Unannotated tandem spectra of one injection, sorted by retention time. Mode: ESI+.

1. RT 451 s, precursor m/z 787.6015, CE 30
<pre>
184.0733 (2)
196.8896 (1)
196.9120 (1)
214.8365 (1)
214.8595 (1)
787.6008 (100)
</pre>

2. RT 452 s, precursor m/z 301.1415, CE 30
<pre>
106.0651 (2)
301.1423 (100)
</pre>

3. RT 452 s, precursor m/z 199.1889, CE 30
<pre>
74.0965 (1)
199.1890 (100)
</pre>

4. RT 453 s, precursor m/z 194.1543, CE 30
<pre>
98.0601 (1)
104.0708 (4)
129.0735 (1)
135.0443 (3)
194.1542 (100)
</pre>

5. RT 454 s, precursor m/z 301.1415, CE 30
<pre>
214.2487 (2)
301.1422 (100)
</pre>

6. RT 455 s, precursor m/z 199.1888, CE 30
<pre>
74.0965 (1)
199.1889 (100)
</pre>

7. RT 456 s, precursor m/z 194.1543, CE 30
<pre>
98.0602 (1)
104.0707 (3)
129.0731 (1)
135.0441 (3)
194.1541 (100)
</pre>

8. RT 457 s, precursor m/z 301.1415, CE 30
<pre>
301.1422 (100)
</pre>

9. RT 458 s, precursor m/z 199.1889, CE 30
<pre>
74.0963 (1)
100.0756 (1)
199.1890 (100)
</pre>

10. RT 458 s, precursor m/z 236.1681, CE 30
<pre>
104.0708 (100)
105.0449 (1)
105.0732 (4)
133.1042 (12)
135.0837 (9)
141.0007 (8)
143.0891 (4)
159.0822 (1)
171.1202 (24)
219.0476 (32)
219.2092 (2)
236.1678 (48)
</pre>

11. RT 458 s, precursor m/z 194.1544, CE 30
<pre>
98.0599 (1)
104.0708 (4)
129.0732 (2)
135.0441 (3)
194.1542 (100)
</pre>

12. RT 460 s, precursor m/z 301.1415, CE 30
<pre>
106.0650 (2)
205.9152 (1)
283.1356 (1)
301.1437 (100)
</pre>

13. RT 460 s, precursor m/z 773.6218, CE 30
<pre>
85.9541 (3)
85.9607 (1)
167.0557 (2)
184.0739 (2)
225.0427 (2)
226.0445 (1)
239.0948 (3)
240.0973 (1)
299.0640 (1)
773.6224 (100)
</pre>

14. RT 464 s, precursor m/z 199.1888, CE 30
<pre>
74.0965 (1)
199.1889 (100)
</pre>

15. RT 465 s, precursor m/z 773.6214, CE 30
<pre>
85.9541 (3)
85.9605 (1)
184.0736 (2)
215.2468 (1)
215.2703 (1)
225.0434 (1)
239.0968 (1)
773.6225 (100)
</pre>

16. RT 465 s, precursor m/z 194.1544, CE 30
<pre>
98.0600 (1)
104.0709 (4)
129.0730 (2)
135.0441 (3)
194.1542 (100)
</pre>

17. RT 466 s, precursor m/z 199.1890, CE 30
<pre>
74.0965 (1)
100.0761 (1)
199.1890 (100)
</pre>

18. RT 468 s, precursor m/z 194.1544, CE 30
<pre>
98.0600 (1)
104.0708 (3)
129.0733 (2)
135.0443 (3)
194.1542 (100)
</pre>

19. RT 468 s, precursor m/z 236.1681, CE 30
<pre>
95.0494 (2)
104.0708 (100)
105.0730 (4)
115.0940 (1)
133.1045 (12)
135.0838 (9)
141.0003 (6)
143.0892 (4)
159.0840 (2)
171.1200 (19)
219.0479 (31)
236.1680 (43)
</pre>

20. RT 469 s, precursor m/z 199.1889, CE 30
<pre>
74.0966 (1)
80.9480 (1)
100.0759 (1)
199.1890 (100)
</pre>

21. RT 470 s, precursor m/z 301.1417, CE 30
<pre>
219.2170 (1)
301.1424 (100)
</pre>

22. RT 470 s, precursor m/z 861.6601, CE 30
<pre>
465.2831 (3)
861.6590 (100)
</pre>

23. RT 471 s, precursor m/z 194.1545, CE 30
<pre>
98.0604 (1)
104.0709 (4)
129.0734 (1)
135.0442 (3)
194.1543 (100)
</pre>

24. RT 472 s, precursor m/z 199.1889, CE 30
<pre>
74.0966 (2)
100.0759 (1)
199.1890 (100)
</pre>

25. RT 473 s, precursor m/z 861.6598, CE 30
<pre>
465.2827 (4)
861.6589 (100)
</pre>

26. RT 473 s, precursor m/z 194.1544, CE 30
<pre>
98.0604 (1)
104.0708 (4)
129.0733 (2)
135.0441 (3)
194.1542 (100)
</pre>

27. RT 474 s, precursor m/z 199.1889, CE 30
<pre>
74.0966 (2)
100.0758 (1)
199.1890 (100)
</pre>

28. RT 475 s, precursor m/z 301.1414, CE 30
<pre>
106.0652 (1)
301.1427 (100)
</pre>

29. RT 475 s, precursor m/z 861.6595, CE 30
<pre>
465.2829 (4)
861.6588 (100)
</pre>

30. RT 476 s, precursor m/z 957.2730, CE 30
<pre>
73.0813 (40)
125.0939 (50)
182.7868 (50)
219.2082 (98)
515.3843 (100)
619.3179 (47)
</pre>

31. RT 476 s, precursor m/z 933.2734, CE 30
<pre>
88.1123 (100)
163.8297 (9)
219.2005 (23)
544.4503 (10)
</pre>

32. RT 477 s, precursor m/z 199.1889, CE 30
<pre>
74.0967 (1)
80.9479 (1)
100.0755 (1)
199.1890 (100)
</pre>

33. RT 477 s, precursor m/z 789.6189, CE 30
<pre>
88.1120 (1)
104.9575 (1)
148.0065 (1)
169.1952 (1)
184.0733 (1)
219.2048 (1)
398.8868 (1)
789.6165 (100)
</pre>

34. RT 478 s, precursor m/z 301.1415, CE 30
<pre>
219.2007 (1)
301.1421 (100)
</pre>

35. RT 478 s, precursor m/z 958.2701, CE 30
<pre>
70.0418 (18)
70.0482 (100)
130.0534 (8)
135.0805 (10)
138.0981 (8)
153.0908 (13)
427.9268 (10)
459.9850 (10)
679.3408 (10)
</pre>

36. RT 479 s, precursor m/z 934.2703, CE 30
<pre>
101.1379 (70)
117.0131 (81)
219.1949 (92)
219.2148 (80)
825.9893 (100)
</pre>

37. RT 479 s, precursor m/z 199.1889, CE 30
<pre>
74.0966 (2)
100.0759 (1)
199.1889 (100)
</pre>

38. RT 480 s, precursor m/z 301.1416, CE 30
<pre>
219.1983 (1)
301.1421 (100)
</pre>

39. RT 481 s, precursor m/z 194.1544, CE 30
<pre>
98.0602 (1)
104.0709 (3)
129.0736 (2)
135.0443 (3)
194.1542 (100)
</pre>

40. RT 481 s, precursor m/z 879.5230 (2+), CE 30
<pre>
83.0856 (4)
85.1015 (1)
97.1014 (4)
111.1167 (3)
520.1985 (2)
520.7001 (5)
521.2047 (2)
526.6873 (3)
527.1881 (1)
533.6996 (4)
534.1977 (5)
534.7023 (3)
535.2057 (2)
542.2137 (2)
542.7164 (2)
543.2166 (2)
547.7103 (1)
556.7167 (2)
570.2120 (35)
570.7133 (100)
571.2132 (72)
571.7137 (12)
584.7082 (2)
600.2241 (5)
600.7242 (16)
601.2247 (13)
709.8599 (5)
710.3621 (5)
739.8734 (2)
740.3697 (2)
1199.4286 (3)
1200.4403 (8)
1201.4406 (7)
</pre>

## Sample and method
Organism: Arabidopsis thaliana
Acquired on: Thermo Q Exactive HF hybrid Orbitrap
Material: plant tissue
Method: lipidomics, CSH C18, positive mode
Project: Arabidopsis Nit1 knockout metabolomics
Accession: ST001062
